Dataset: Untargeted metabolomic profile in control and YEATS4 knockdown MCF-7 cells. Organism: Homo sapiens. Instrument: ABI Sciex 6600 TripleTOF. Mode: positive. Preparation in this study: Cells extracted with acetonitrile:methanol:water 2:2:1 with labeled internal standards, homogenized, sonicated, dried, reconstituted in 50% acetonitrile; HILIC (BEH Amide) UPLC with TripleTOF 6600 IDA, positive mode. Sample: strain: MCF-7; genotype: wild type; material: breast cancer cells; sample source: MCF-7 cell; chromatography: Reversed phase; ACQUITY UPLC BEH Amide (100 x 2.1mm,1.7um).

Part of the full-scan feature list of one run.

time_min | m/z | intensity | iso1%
6.78 | 811.206 | 1.3e4 | 34
6.78 | 325.056 | 1.1e4 | 11
6.78 | 109.032 | 6.1e3 | -
6.78 | 831.032 | 4.9e3 | 24
6.78 | 371.159 | 4.5e3 | -
6.78 | 1029.164 | 4.1e3 | 40
6.78 | 572.093 | 3.9e3 | 26
6.78 | 811.051 | 2.6e3 | -
6.78 | 274.984 | 2.4e3 | -
6.78 | 81.036 | 2.2e3 | -
6.78 | 1050.088 | 2.2e3 | 49
6.78 | 606.252 | 1.7e3 | -
6.78 | 82.068 | 1.5e3 | -
6.78 | 421.082 | 1.5e3 | -
6.79 | 1034.121 | 5.1e3 | 43
6.79 | 114.058 | 2.3e3 | -
6.80 | 98.063 | 9.5e3 | -
6.80 | 127.042 | 7.7e3 | -
6.80 | 427.010 | 6.4e3 | -
6.80 | 108.047 | 5.8e3 | -
6.80 | 97.031 | 4.9e3 | -
6.80 | 80.052 | 2.9e3 | -
6.80 | 610.274 | 2.8e3 | 55
6.80 | 150.059 | 2.1e3 | -
6.80 | 69.036 | 1.8e3 | -
6.80 | 752.105 | 1.7e3 | 32
6.80 | 337.156 | 1.5e3 | -
6.80 | 68.051 | 1.5e3 | -
6.80 | 1094.570 | 1.4e3 | 47
6.81 | 780.130 | 1.4e3 | -
6.82 | 859.165 | 2.1e3 | 112
6.82 | 1185.116 | 1.6e3 | -
6.83 | 173.026 | 1.4e4 | -
6.83 | 1068.168 | 8.8e3 | 37
6.83 | 655.106 | 4.6e3 | 50
6.83 | 488.257 | 4.1e3 | 26
6.83 | 412.155 | 3.1e3 | -
6.83 | 380.141 | 3.1e3 | -
6.83 | 250.102 | 2.1e3 | -
6.83 | 323.117 | 2.0e3 | -
